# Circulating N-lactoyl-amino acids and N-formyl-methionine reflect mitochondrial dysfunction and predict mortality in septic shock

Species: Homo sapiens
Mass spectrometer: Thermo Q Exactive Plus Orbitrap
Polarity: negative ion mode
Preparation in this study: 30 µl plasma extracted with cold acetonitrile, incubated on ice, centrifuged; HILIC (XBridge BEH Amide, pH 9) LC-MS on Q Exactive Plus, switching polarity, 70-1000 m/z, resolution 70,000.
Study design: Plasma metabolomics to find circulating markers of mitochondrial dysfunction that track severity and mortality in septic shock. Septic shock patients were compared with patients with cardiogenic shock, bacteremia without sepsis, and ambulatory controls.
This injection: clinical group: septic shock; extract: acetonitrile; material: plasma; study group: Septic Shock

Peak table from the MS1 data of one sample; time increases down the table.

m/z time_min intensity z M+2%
297.146 4.76 5.1e4 - -
782.089 4.76 4.5e4 - -
272.062 4.76 3.9e4 - -
468.171 4.78 8.4e5 1 -
385.088 4.78 7.9e5 1 -
171.041 4.78 5.7e5 1 -
262.070 4.78 5.0e5 1 -
112.015 4.78 3.5e5 - -
214.102 4.78 3.3e5 - -
673.193 4.78 2.6e5 - -
322.065 4.78 2.5e5 - -
122.000 4.78 2.4e5 - -
140.023 4.78 2.0e5 - -
383.123 4.78 2.0e5 1 -
163.040 4.78 1.6e5 - -
466.206 4.78 1.4e5 - -
166.003 4.78 1.3e5 - -
191.020 4.78 1.3e5 - -
305.039 4.78 9.8e4 - -
181.064 4.78 9.7e4 - -
238.025 4.78 9.6e4 - -
106.041 4.78 8.8e4 - -
183.378 4.78 8.8e4 - -
106.044 4.78 8.3e4 - -
588.144 4.78 7.9e4 - -
181.000 4.78 7.1e4 - -
208.062 4.78 6.8e4 - -
236.002 4.78 6.6e4 - -
606.083 4.78 6.5e4 - -
332.080 4.78 6.4e4 - -
119.050 4.78 6.0e4 - -
93.035 4.78 5.4e4 - -
166.013 4.78 4.2e4 - -
242.985 4.78 4.1e4 - -
108.020 4.78 3.5e4 - -
97.005 4.78 3.1e4 - -
162.056 4.78 3.1e4 - -
360.130 4.80 6.0e5 1 -
82.954 4.80 5.3e5 - -
403.027 4.80 3.4e5 - -
797.096 4.80 2.4e5 - -
590.109 4.80 2.3e5 1 -
608.049 4.80 2.3e5 - -
339.056 4.80 2.2e5 - -
84.951 4.80 2.1e5 - -
324.073 4.80 1.5e5 - -
541.265 4.80 1.4e5 - -
397.116 4.80 1.1e5 - -
202.049 4.80 1.1e5 - -
410.147 4.80 1.0e5 - -
344.073 4.80 9.4e4 - -
467.091 4.80 8.8e4 - -
401.062 4.80 8.4e4 - -
281.957 4.80 7.6e4 - -
338.060 4.80 5.8e4 - -
813.069 4.80 5.6e4 - -
88.988 4.80 5.2e4 - -
307.084 4.80 5.0e4 - -
180.699 4.80 5.0e4 - -
217.037 4.80 4.5e4 - -
166.029 4.80 4.5e4 - -
443.047 4.80 3.8e4 - -
233.155 4.80 3.7e4 - -
284.268 4.80 2.9e4 - -
101.025 4.82 7.6e5 - -
264.035 4.82 5.7e5 1 -
217.083 4.82 2.9e5 - -
239.991 4.82 2.7e5 - -
469.056 4.82 1.2e5 - -
445.012 4.82 1.1e5 - -
409.035 4.82 1.1e5 - -
241.988 4.82 9.5e4 - -
363.074 4.82 9.3e4 - -
267.010 4.82 8.1e4 - -
346.038 4.82 6.4e4 - -
447.009 4.82 5.4e4 - -
405.138 4.82 5.1e4 - -
284.052 4.82 4.8e4 - -
94.030 4.82 4.2e4 - -
158.939 4.82 4.1e4 - -
199.007 4.82 3.6e4 - -
103.042 4.82 3.1e4 - -
165.023 4.84 2.2e5 - -
200.986 4.84 6.7e4 - -
171.066 4.84 6.3e4 - -
171.020 4.84 3.1e4 - -
103.004 4.86 9.2e5 - -
85.005 4.86 5.7e5 - -
134.028 4.86 5.2e5 - -
296.135 4.86 3.7e5 - -
339.092 4.86 3.1e5 - -
534.050 4.86 3.1e5 - -
239.092 4.86 2.0e5 - -
189.088 4.86 1.9e5 - -
326.088 4.86 1.6e5 - -
345.003 4.86 1.4e5 - -
327.063 4.86 1.3e5 - -
333.057 4.86 1.2e5 - -
200.969 4.86 1.1e5 - -
145.062 4.86 1.0e5 - -
156.064 4.86 9.2e4 - -
178.037 4.86 9.0e4 - -
136.007 4.86 8.1e4 - -
198.085 4.86 7.9e4 - -
90.010 4.86 7.0e4 - -
102.064 4.86 6.3e4 - -
159.066 4.86 4.6e4 - -
187.036 4.86 3.5e4 - -
336.151 4.86 3.5e4 - -
79.957 4.88 7.9e5 - -
198.075 4.88 5.0e5 - -
476.025 4.88 3.8e5 - -
84.046 4.88 2.0e5 - -
271.155 4.88 1.9e5 - -
365.089 4.88 1.7e5 - -
278.981 4.88 1.1e5 - -
194.906 4.88 1.0e5 - -
327.113 4.88 8.3e4 - -
299.968 4.88 7.8e4 - -
188.093 4.88 7.6e4 - -
112.937 4.88 7.3e4 - -
343.995 4.88 7.2e4 - -
204.088 4.88 6.9e4 - -
156.001 4.88 6.6e4 - -
80.965 4.88 6.2e4 - -
367.136 4.88 5.7e4 - -
545.012 4.88 5.2e4 - -
145.014 4.88 3.9e4 - -
190.072 4.88 3.5e4 - -
114.935 4.88 3.0e4 - -
134.895 4.90 9.4e5 - -
98.025 4.90 6.0e5 - -
307.047 4.90 5.3e5 1 -
521.033 4.90 5.3e5 - -
74.025 4.90 5.2e5 - -
499.051 4.90 4.3e5 - -
136.892 4.90 3.4e5 - -
543.015 4.90 3.3e5 - -
227.961 4.90 3.2e5 - -
181.966 4.90 2.6e5 - -
104.036 4.90 2.5e5 - -
291.109 4.90 1.6e5 - -
334.095 4.90 1.5e5 - -
396.018 4.90 1.5e5 - -
668.030 4.90 1.4e5 - -
189.040 4.90 1.3e5 - -
345.097 4.90 1.1e5 - -
135.895 4.90 1.1e5 - -
454.208 4.90 9.8e4 - -
147.043 4.90 7.7e4 - -
70.030 4.90 7.5e4 - -
580.971 4.90 7.0e4 - -
419.997 4.90 5.3e4 - -
94.005 4.90 4.8e4 - -
356.120 4.90 4.3e4 - -
220.971 4.90 3.8e4 - -
490.183 4.90 3.6e4 - -
111.009 4.90 3.2e4 - -
215.015 4.90 2.8e4 - -
101.061 4.92 9.6e5 - -
281.067 4.92 9.2e5 1 -
418.001 4.92 4.2e5 - -
286.978 4.92 2.9e5 - -
174.077 4.92 2.4e5 - -
275.032 4.92 2.4e5 - -
156.053 4.92 2.3e5 - -
88.041 4.92 2.1e5 - -
564.997 4.92 2.0e5 - -
192.029 4.92 1.5e5 - -
337.095 4.92 1.1e5 - -
285.095 4.92 8.3e4 - -
690.012 4.92 7.7e4 - -
183.963 4.92 7.6e4 - -
433.975 4.92 7.1e4 - -
269.140 4.92 6.6e4 - -
316.045 4.92 5.7e4 - -
328.125 4.92 4.9e4 - -
326.109 4.94 4.5e5 - -
185.057 4.94 3.9e5 - -
292.140 4.94 2.0e5 - -
164.000 4.94 1.4e5 - -
298.160 4.94 1.0e5 - -
208.985 4.94 8.3e4 - -
353.007 4.94 8.2e4 - -
338.110 4.94 8.0e4 - -
255.088 4.94 7.8e4 - -
150.017 4.94 7.6e4 - -
629.354 4.94 7.0e4 - -
246.003 4.94 6.0e4 - -
364.093 4.94 4.7e4 - -
169.062 4.96 3.0e5 - -
334.082 4.96 1.4e5 - -
112.040 4.96 1.3e5 - -
102.056 4.98 4.1e5 - -
293.069 4.98 3.5e5 - -
158.119 4.98 1.8e5 - -
202.109 4.98 1.1e5 - -
262.130 4.98 6.4e4 - -
193.018 5.00 3.1e5 - -
287.161 5.00 2.5e5 - -
